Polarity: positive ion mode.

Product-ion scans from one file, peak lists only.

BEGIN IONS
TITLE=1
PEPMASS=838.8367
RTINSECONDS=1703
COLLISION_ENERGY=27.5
90.9764 42
158.9638 75
226.9509 100
362.9248 21
430.9134 15
END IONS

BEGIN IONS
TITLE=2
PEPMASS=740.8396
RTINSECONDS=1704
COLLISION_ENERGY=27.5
68.8866 28
68.9151 27
128.9532 100
264.9281 38
END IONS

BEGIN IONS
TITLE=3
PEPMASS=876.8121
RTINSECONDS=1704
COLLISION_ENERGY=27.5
128.9532 100
END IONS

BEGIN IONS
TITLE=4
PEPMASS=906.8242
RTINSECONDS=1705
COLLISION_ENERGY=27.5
90.9764 46
158.9639 65
226.9510 100
362.9251 23
430.9117 18
END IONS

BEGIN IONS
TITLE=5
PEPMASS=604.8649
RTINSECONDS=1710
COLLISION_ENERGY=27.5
87.0438 19
128.9532 100
177.1270 37
207.1014 20
263.1635 21
264.9285 57
END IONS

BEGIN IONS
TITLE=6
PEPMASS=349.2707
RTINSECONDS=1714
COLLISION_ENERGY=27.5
190.1338 21
288.2177 100
END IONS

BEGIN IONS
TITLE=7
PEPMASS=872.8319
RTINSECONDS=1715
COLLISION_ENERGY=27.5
158.9637 44
226.9512 100
362.9254 46
END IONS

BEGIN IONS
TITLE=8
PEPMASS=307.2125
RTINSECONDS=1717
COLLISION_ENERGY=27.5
228.1487 16
246.1597 100
END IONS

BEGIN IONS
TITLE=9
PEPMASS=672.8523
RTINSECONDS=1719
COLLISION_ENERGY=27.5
128.9531 100
264.9282 51
END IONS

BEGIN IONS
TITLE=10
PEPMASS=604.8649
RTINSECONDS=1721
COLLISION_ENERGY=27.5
68.9989 25
128.9532 100
177.1274 39
207.1010 24
263.1639 31
264.9279 52
END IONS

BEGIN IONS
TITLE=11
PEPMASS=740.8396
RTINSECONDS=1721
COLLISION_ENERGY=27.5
68.9028 48
98.3440 32
128.9532 100
264.9279 36
END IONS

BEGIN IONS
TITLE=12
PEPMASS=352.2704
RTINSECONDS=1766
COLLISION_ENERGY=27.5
69.0169 4
69.0926 4
80.9476 6
90.9764 4
173.1071 4
230.1647 100
231.1680 8
291.2173 24
END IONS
